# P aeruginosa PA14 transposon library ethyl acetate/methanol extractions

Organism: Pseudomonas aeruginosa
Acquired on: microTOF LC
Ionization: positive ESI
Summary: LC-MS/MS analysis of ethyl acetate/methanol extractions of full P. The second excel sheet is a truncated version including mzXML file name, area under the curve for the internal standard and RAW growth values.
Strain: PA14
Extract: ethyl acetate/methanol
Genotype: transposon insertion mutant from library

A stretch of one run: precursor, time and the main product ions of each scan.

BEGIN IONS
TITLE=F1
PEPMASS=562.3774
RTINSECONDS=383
163.150 999
181.160 721
199.170 425
562.378 203
97.102 191
125.097 179
182.166 149
153.130 109
191.177 99
276.779 85
135.121 83
80.057 81
115.076 81
137.136 67
139.152 66
171.142 66
141.121 64
209.191 64
END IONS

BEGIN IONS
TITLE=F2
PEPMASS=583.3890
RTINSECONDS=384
239.162 999
368.355 619
385.217 559
437.327 513
369.343 399
123.116 362
421.256 348
211.132 261
580.367 252
267.190 192
365.184 179
519.609 179
212.105 169
95.086 160
145.101 160
286.173 151
326.287 151
555.411 151
END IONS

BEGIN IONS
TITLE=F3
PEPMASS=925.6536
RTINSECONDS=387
925.644 999
922.013 231
322.742 164
238.215 142
543.310 132
537.812 121
246.180 117
485.357 114
286.189 110
206.151 107
233.974 107
289.203 107
157.134 100
315.308 96
373.169 96
444.004 96
463.322 96
678.976 92
END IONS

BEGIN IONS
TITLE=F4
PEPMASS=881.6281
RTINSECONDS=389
881.616 999
327.237 101
286.178 77
388.267 67
549.488 64
294.071 62
341.335 62
471.106 62
551.482 59
302.204 57
349.271 57
83.091 54
406.306 54
496.307 54
497.389 54
301.202 52
411.307 52
519.304 52
END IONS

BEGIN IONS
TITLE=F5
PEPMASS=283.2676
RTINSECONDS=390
186.054 999
146.061 331
201.079 223
163.151 166
175.068 156
226.099 151
188.067 147
174.058 142
197.083 142
198.095 142
91.053 128
239.258 128
240.235 128
105.075 123
69.069 118
214.059 118
243.159 114
133.054 109
END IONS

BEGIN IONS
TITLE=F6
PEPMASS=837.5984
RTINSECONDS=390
837.595 999
339.224 177
177.115 77
735.875 77
175.052 59
298.228 57
340.323 54
420.327 54
535.434 54
286.167 50
310.100 50
188.026 48
496.252 48
340.222 46
516.852 46
357.237 45
555.425 43
201.076 41
END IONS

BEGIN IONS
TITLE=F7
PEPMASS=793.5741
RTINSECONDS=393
793.568 999
406.332 177
431.402 72
450.812 71
482.351 57
294.060 56
301.208 51
567.226 49
293.143 44
361.338 44
320.159 43
116.049 41
286.167 39
262.214 38
425.347 36
191.177 34
407.348 34
568.480 34
END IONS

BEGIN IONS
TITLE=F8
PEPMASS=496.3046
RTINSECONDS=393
339.324 999
163.151 693
175.060 632
441.215 550
93.071 510
437.287 510
494.384 510
161.082 489
325.216 489
477.380 469
366.196 428
435.330 428
439.195 387
448.299 387
END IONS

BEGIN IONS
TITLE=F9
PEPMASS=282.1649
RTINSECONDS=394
226.098 999
282.163 703
107.050 124
227.104 105
147.080 90
186.056 83
120.058 71
266.130 71
81.076 70
119.087 66
160.072 61
198.099 58
85.120 56
105.069 55
115.081 55
131.069 51
136.078 51
148.088 51
END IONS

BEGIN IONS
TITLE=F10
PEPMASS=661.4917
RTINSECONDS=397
661.484 999
289.011 56
635.690 48
659.309 48
333.991 42
250.176 38
290.018 38
305.242 35
367.280 33
383.233 33
659.631 33
86.104 32
308.183 32
272.216 31
398.099 31
223.048 30
260.159 29
287.181 29
END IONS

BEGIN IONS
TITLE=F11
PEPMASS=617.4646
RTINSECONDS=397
617.457 999
568.692 69
251.074 54
296.195 37
355.684 37
574.406 36
575.186 36
480.238 34
229.153 33
442.701 33
482.056 33
305.247 30
435.223 29
515.215 29
573.475 29
200.904 26
331.259 26
599.280 26
END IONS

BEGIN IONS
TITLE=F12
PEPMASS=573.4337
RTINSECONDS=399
573.433 999
270.190 224
271.197 130
288.195 120
287.186 118
400.265 104
272.198 101
286.187 99
444.824 99
293.186 96
555.366 94
570.808 89
315.217 79
332.235 77
548.821 77
159.066 75
523.160 75
221.148 70
END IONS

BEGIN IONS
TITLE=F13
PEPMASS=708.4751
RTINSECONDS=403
177.121 999
260.164 863
705.496 802
166.092 727
84.087 530
261.162 500
562.387 500
411.280 484
558.373 484
155.111 454
347.153 454
462.265 439
602.875 439
559.262 424
85.107 409
420.222 378
289.075 363
421.255 348
END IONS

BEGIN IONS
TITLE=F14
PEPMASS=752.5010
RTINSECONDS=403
188.103 999
505.395 343
359.288 314
716.439 314
177.112 295
117.095 276
516.373 276
102.097 266
368.357 257
377.206 257
176.065 238
260.174 238
144.082 219
221.139 219
431.269 219
378.209 209
745.415 209
287.192 200
END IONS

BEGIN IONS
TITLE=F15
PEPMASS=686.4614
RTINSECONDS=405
686.458 999
177.110 67
480.839 67
188.096 62
144.074 60
154.096 58
286.185 52
168.023 49
113.061 45
398.340 41
261.121 39
269.028 39
307.020 36
457.344 35
335.203 34
460.293 34
166.095 32
377.230 32
END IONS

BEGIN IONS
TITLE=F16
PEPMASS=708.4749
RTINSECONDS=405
133.084 999
111.077 774
260.174 693
405.291 693
199.092 628
144.074 612
166.095 548
210.123 548
427.294 532
612.474 532
423.678 516
87.047 500
212.142 484
671.405 484
592.403 467
377.226 451
177.109 435
463.252 435
END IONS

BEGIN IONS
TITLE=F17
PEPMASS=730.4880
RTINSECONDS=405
730.481 999
144.076 223
133.080 114
270.190 103
286.177 99
274.186 97
103.039 74
166.095 74
233.136 72
385.345 72
260.184 67
374.104 67
472.337 67
315.227 65
728.536 65
221.134 63
456.336 63
431.110 61
END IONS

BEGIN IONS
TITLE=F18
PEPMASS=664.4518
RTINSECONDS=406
420.221 999
133.093 685
286.188 656
166.087 614
139.031 585
662.445 585
613.342 485
175.144 471
466.275 457
89.062 442
339.218 428
571.934 414
344.202 400
176.073 385
281.250 385
307.009 385
288.192 357
155.063 328
END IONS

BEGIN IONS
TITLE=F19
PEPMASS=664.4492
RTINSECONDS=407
333.210 999
177.115 981
102.071 910
133.088 857
144.086 838
187.109 749
188.104 749
146.101 731
166.089 714
210.113 714
479.973 696
167.090 642
85.101 589
385.245 571
420.796 553
661.475 553
286.177 535
288.210 535
END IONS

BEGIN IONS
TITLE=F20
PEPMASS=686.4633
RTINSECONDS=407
686.454 999
133.091 91
144.081 74
89.059 61
254.143 58
177.114 53
261.120 43
73.033 42
124.079 42
146.101 40
561.449 40
104.090 39
135.121 39
72.088 38
283.193 38
458.367 38
419.229 35
131.069 34
END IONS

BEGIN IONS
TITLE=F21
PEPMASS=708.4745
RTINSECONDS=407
708.464 999
141.052 86
133.086 68
421.245 62
705.465 56
665.439 55
199.092 45
221.131 41
271.144 41
378.201 41
472.808 41
89.059 40
188.116 40
324.197 39
435.262 39
394.305 37
479.261 37
672.412 37
END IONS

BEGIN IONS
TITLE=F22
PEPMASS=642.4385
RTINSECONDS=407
89.056 999
260.174 913
639.407 913
146.093 724
139.144 706
144.081 706
286.177 672
572.452 672
333.184 637
166.091 620
287.149 586
421.228 517
177.106 500
471.105 500
281.185 465
289.161 465
406.318 448
431.149 448
END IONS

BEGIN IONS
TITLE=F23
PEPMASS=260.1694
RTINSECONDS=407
175.065 999
147.066 434
146.059 225
162.067 213
148.072 160
188.077 139
258.146 135
201.075 131
158.067 123
186.051 123
130.064 106
214.152 98
191.088 94
END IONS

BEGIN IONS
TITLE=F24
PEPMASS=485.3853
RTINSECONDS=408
485.382 999
146.062 65
250.226 56
207.066 54
296.151 40
483.389 31
END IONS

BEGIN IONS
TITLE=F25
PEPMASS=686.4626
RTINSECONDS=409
377.209 999
133.087 828
188.105 742
465.271 714
642.441 685
681.400 656
166.091 571
650.885 571
210.123 557
421.254 542
124.079 528
144.081 514
232.134 500
401.284 500
333.180 471
643.394 471
177.110 457
184.148 457
END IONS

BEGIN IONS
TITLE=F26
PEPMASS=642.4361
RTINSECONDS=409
642.428 999
283.273 24
188.113 24
177.117 19
166.093 15
377.214 15
221.134 14
321.277 14
133.085 13
286.181 13
471.114 13
211.122 12
303.135 12
284.175 12
302.225 12
146.093 11
485.322 11
507.518 11
END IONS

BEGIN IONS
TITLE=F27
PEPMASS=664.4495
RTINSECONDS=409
664.440 999
166.086 60
133.082 28
89.057 23
602.483 22
377.207 21
172.120 20
288.999 19
288.197 19
299.042 18
645.563 18
177.117 18
87.044 17
213.108 17
300.002 17
144.084 16
440.210 16
639.455 15
END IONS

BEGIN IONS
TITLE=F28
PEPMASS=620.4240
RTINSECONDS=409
166.086 999
286.181 913
399.269 691
89.062 617
144.077 531
149.035 494
85.107 481
279.116 444
543.278 432
133.094 407
189.050 407
421.246 395
617.468 395
615.760 382
146.093 370
477.448 370
127.151 346
211.057 333
END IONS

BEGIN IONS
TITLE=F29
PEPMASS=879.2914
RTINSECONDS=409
471.105 999
473.103 434
172.117 205
472.108 186
116.054 105
474.101 47
288.032 38
286.037 36
268.024 21
END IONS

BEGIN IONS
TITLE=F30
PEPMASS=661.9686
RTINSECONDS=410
133.085 999
166.099 806
89.058 686
260.174 686
377.205 578
319.053 505
621.896 493
240.917 470
80.057 445
197.216 445
157.078 433
177.115 433
277.096 433
328.237 433
310.200 421
178.117 409
332.183 409
120.079 397
END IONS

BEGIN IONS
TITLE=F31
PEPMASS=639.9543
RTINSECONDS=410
89.062 999
283.264 736
166.089 728
155.095 356
177.111 318
260.168 318
199.089 279
118.097 263
289.155 248
377.212 240
545.360 232
421.228 225
637.008 225
124.079 217
269.258 217
318.267 217
393.179 217
598.453 217
END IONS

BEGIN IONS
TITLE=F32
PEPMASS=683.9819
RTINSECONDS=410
144.081 999
166.093 863
89.060 641
333.188 641
210.123 604
188.104 518
177.119 506
221.138 444
131.069 432
180.113 419
275.147 419
664.436 407
143.119 395
485.336 395
515.330 395
307.098 358
643.928 358
648.384 358
END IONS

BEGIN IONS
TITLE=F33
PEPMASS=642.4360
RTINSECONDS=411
177.112 999
144.078 911
175.093 683
89.056 470
260.163 456
421.241 448
133.093 426
302.170 353
640.423 345
134.090 338
471.326 287
444.432 272
80.051 265
419.221 265
375.190 257
333.189 250
87.047 242
435.222 242
END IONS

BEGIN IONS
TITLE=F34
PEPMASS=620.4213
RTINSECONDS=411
89.061 999
133.089 944
166.095 900
177.112 889
489.825 680
175.093 549
144.077 505
102.071 472
283.172 461
136.078 439
535.241 439
430.223 417
188.108 406
479.372 406
94.063 384
288.154 384
155.103 373
142.091 362
END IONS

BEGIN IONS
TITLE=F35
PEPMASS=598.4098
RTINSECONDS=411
133.090 999
144.081 609
89.061 562
377.209 414
506.111 406
165.110 336
256.184 336
314.217 336
190.129 304
166.086 289
283.177 289
534.533 289
333.187 265
457.308 265
547.819 265
146.093 258
284.197 250
304.279 250
END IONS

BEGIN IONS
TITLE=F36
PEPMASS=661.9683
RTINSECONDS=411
166.092 999
133.091 779
443.291 669
567.293 589
188.107 549
177.112 519
377.221 509
144.081 460
620.899 380
620.418 360
342.973 350
333.181 340
487.318 340
97.098 330
197.229 320
614.343 320
260.174 300
420.224 300
END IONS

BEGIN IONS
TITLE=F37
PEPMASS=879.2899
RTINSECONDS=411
471.105 999
473.102 463
472.106 196
172.116 195
116.055 76
474.105 52
286.036 44
475.099 31
128.145 22
268.025 22
END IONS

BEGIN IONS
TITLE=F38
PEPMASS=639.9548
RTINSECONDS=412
166.088 999
377.213 678
188.113 461
89.060 454
133.087 447
347.164 377
177.110 370
457.317 363
485.359 328
284.261 321
144.083 314
375.202 286
85.101 280
115.076 259
290.159 251
371.237 245
429.281 238
559.356 238
END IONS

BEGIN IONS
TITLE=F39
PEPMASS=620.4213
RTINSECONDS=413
620.414 999
144.080 27
166.089 15
177.111 14
133.089 12
89.059 11
221.142 9
175.102 8
485.349 7
375.191 7
618.557 7
158.086 7
377.215 6
196.126 6
326.186 6
419.239 6
421.248 6
449.406 6
END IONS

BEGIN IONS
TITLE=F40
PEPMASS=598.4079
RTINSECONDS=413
598.400 999
377.212 19
144.084 13
177.119 13
333.188 12
166.095 11
287.182 9
596.290 8
188.100 8
80.050 8
270.190 8
488.234 8
133.080 7
286.193 7
543.374 7
595.849 7
441.311 7
427.312 6
END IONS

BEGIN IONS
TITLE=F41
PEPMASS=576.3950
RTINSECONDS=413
576.388 999
166.095 25
347.179 21
483.359 16
334.189 16
102.071 13
259.157 12
177.109 11
89.059 11
376.266 11
288.198 10
486.377 10
292.107 10
240.137 10
573.120 10
561.375 9
391.208 9
270.169 9
END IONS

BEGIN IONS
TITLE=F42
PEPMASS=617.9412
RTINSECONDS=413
177.112 999
221.139 914
166.087 838
188.105 737
133.087 643
144.078 601
89.066 517
576.379 500
441.319 474
421.244 449
381.688 415
377.213 390
333.198 364
87.041 339
155.103 339
210.123 339
261.255 339
214.152 330
END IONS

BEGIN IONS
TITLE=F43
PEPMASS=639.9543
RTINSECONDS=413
283.262 999
188.105 799
598.392 565
377.204 556
177.111 487
333.191 487
133.094 478
312.135 417
166.095 400
102.065 382
144.084 382
265.171 382
569.336 348
221.139 321
411.888 321
232.135 304
584.380 295
581.548 287
END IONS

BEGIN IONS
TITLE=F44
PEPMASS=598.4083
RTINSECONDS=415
598.403 999
177.114 17
166.091 14
596.294 14
377.216 10
595.900 6
85.102 6
END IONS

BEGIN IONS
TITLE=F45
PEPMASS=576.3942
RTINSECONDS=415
576.388 999
133.088 14
177.111 12
188.105 11
573.449 9
144.078 9
377.214 8
166.092 7
570.310 6
333.183 6
557.410 5
569.385 5
563.537 5
END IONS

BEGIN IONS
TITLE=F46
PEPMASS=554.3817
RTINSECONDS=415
554.374 999
551.632 54
177.117 33
552.617 20
89.060 13
188.105 11
342.691 10
481.805 10
548.060 10
470.392 10
551.342 9
419.217 9
550.629 9
90.064 8
133.091 8
469.351 8
505.218 8
525.277 8
END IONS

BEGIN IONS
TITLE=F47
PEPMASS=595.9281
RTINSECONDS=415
177.114 999
144.078 908
133.088 603
289.151 545
421.251 537
89.059 487
333.195 487
377.216 371
221.136 330
166.087 314
378.222 314
554.360 314
87.041 305
131.081 305
188.106 289
259.106 281
347.997 281
483.349 281
END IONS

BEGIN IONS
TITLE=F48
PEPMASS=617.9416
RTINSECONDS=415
144.076 999
177.116 986
89.057 774
346.738 637
576.376 612
188.114 500
168.081 450
612.035 437
613.342 437
85.096 425
145.086 425
166.095 425
175.094 412
222.154 400
501.327 387
95.086 375
377.231 375
443.346 375
END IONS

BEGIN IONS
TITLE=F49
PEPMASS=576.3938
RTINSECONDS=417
576.387 999
177.115 17
144.080 16
347.177 8
488.203 6
166.092 6
289.162 6
89.059 5
485.348 5
564.293 5
460.349 5
END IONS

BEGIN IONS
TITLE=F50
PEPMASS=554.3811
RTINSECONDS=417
554.373 999
89.060 26
552.639 13
144.082 11
333.316 10
550.620 10
133.091 8
413.286 8
501.334 8
178.118 8
239.140 8
458.436 7
303.135 7
375.203 7
480.323 7
229.153 6
325.185 6
377.218 6
END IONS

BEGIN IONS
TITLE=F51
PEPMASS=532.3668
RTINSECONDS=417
532.362 999
89.057 35
166.087 24
69.047 23
133.084 19
221.139 19
499.367 18
178.109 17
161.098 17
333.176 16
350.200 16
260.164 16
217.204 15
525.305 14
90.064 13
478.257 13
255.161 12
375.191 12
END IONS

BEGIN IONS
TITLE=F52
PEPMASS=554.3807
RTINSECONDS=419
554.374 999
551.637 22
550.622 6
552.340 5
133.089 5
END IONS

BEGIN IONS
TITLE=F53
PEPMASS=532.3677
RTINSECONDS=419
133.086 999
146.090 835
177.107 769
509.199 769
144.078 671
239.159 671
486.348 606
130.159 573
221.148 573
73.033 557
227.073 557
163.143 540
158.969 524
351.728 524
140.070 507
497.402 507
85.107 491
134.093 491
END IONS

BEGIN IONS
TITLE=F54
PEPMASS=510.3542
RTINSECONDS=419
144.081 999
155.103 971
297.007 971
81.070 943
133.084 943
507.342 888
233.155 861
172.107 805
202.071 805
494.365 805
507.810 805
159.017 777
189.094 777
469.362 777
421.241 749
178.109 721
260.205 721
275.338 721
END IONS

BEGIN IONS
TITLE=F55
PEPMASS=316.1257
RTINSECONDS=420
260.060 999
314.216 537
316.122 476
262.055 421
300.235 268
154.019 183
301.242 181
175.062 159
176.115 151
147.071 126
186.056 90
105.074 88
300.096 88
261.001 87
197.085 83
302.092 79
126.004 75
188.073 73
END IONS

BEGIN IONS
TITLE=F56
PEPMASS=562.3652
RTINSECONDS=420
560.394 999
197.081 579
179.064 310
448.270 280
151.075 254
504.345 254
279.084 238
153.085 217
244.173 186
515.200 181
198.079 176
559.487 176
342.265 171
199.085 166
305.169 166
135.047 155
180.131 155
187.109 150
END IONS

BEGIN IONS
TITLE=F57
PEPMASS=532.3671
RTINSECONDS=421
532.360 999
144.074 18
177.109 17
419.222 14
513.553 12
492.270 10
377.206 10
133.090 9
166.090 9
311.257 9
509.157 9
212.068 8
199.092 7
94.063 7
437.233 7
515.345 7
529.312 7
89.060 7
END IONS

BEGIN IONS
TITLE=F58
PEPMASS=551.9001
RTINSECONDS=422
298.346 999
515.389 549
166.090 483
229.153 450
509.444 428
381.269 395
382.261 395
236.123 373
433.337 351
200.100 340
299.364 329
275.126 318
383.171 318
425.320 318
139.069 296
260.164 296
237.143 275
268.182 275
END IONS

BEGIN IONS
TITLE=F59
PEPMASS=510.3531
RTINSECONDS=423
510.347 999
333.188 23
405.831 22
368.297 21
177.110 20
382.835 20
189.076 19
217.110 19
288.176 19
328.227 19
205.191 18
166.087 18
306.173 18
339.113 18
422.254 18
446.196 18
208.077 17
243.129 17
END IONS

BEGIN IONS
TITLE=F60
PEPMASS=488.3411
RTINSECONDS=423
144.073 999
244.129 782
345.185 674
450.866 674
109.105 630
217.185 587
453.333 587
467.406 587
341.223 565
481.260 565
357.695 543
435.383 543
444.305 543
402.249 521
449.305 478
485.590 478
163.208 456
362.217 456
END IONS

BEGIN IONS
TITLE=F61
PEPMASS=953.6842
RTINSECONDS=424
953.677 999
221.148 32
133.082 26
560.389 23
265.164 22
472.033 22
477.325 22
486.363 22
755.737 22
510.366 21
89.057 20
852.314 20
348.187 20
563.344 20
499.510 19
244.134 18
341.335 18
428.297 18
END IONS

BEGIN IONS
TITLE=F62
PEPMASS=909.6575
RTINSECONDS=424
909.648 999
286.183 63
288.200 56
260.166 39
171.069 28
340.335 28
162.076 27
267.171 24
577.519 24
521.369 23
177.124 21
84.047 21
289.197 21
159.074 19
183.215 19
128.145 19
355.276 19
413.274 19
END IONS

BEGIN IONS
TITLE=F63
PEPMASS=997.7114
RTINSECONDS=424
222.135 999
251.165 920
406.306 894
587.358 894
288.198 868
127.144 842
560.394 816
606.371 816
286.189 789
175.094 763
499.424 763
221.139 736
472.394 736
617.487 736
321.323 710
316.242 684
589.259 684
669.211 657
END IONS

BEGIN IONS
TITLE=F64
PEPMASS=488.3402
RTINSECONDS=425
488.336 999
362.214 121
485.351 65
402.242 59
363.208 58
473.058 52
432.289 47
468.563 46
133.091 44
221.139 44
199.094 43
241.204 43
391.186 43
332.141 40
109.098 39
144.082 39
177.115 39
443.319 39
END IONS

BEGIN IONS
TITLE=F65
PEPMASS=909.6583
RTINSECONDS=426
909.648 999
288.197 580
286.180 516
287.185 151
289.197 137
162.070 34
577.522 28
477.315 26
797.456 20
467.322 20
414.272 18
260.166 18
440.251 18
172.045 17
171.069 16
520.429 16
293.972 16
219.134 15
END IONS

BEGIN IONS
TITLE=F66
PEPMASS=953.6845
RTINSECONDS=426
953.679 999
560.383 304
561.407 163
288.198 153
413.248 88
488.332 88
315.069 81
393.294 77
266.161 74
89.062 72
135.099 67
218.116 67
286.253 67
486.292 65
330.262 63
448.244 60
477.319 60
563.339 58
END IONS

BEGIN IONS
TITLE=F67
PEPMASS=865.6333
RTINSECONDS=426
865.625 999
477.315 103
474.349 75
478.330 41
393.299 36
495.295 32
475.360 30
554.373 27
413.263 27
471.119 25
341.327 20
298.294 18
385.833 17
244.132 17
177.111 16
272.163 16
314.199 16
342.348 16
END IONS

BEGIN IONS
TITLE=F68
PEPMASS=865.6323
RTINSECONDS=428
865.626 999
474.355 74
477.319 58
495.301 43
393.296 34
475.356 29
683.231 23
478.327 23
496.313 19
497.290 18
362.230 18
314.211 17
779.951 15
246.157 15
395.307 15
392.278 14
413.263 14
493.352 14
END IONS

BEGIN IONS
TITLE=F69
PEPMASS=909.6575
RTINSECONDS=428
288.198 999
286.181 862
909.650 212
287.187 194
289.201 131
260.171 23
314.211 21
END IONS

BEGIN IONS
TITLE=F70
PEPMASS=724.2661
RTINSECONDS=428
683.236 999
684.238 618
685.234 603
667.196 284
399.081 136
333.030 124
493.158 110
686.237 105
397.096 97
415.114 97
627.162 91
669.205 89
668.212 88
359.050 86
241.192 65
102.136 64
83.050 59
433.117 59
END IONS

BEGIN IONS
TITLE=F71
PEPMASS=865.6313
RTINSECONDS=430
865.619 999
288.195 173
510.885 120
413.261 112
252.318 100
177.116 94
314.222 88
374.241 82
286.178 79
471.134 76
527.355 76
472.352 71
497.375 71
260.164 65
334.201 65
391.280 65
89.057 62
175.077 56
END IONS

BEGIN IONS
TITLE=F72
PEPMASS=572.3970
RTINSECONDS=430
572.393 999
266.139 356
248.130 321
202.124 252
460.259 189
513.383 133
512.369 126
400.244 105
220.137 96
348.134 67
230.122 61
221.114 55
267.148 55
288.185 54
317.178 54
401.241 45
299.176 43
130.159 41
END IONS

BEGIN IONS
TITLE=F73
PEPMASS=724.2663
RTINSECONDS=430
683.232 999
685.231 493
684.231 397
260.163 263
686.234 125
433.120 123
667.208 120
475.460 94
351.048 91
385.334 89
419.048 80
102.129 63
669.182 63
380.171 62
384.321 60
627.192 60
111.118 58
269.175 58
END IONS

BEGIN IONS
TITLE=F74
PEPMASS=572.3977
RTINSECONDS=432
572.398 999
202.128 246
220.139 223
248.123 213
288.129 210
175.111 200
460.270 174
512.358 170
400.257 160
304.040 128
386.223 118
570.321 118
158.102 108
289.189 105
461.274 105
221.130 102
348.128 102
266.142 98
END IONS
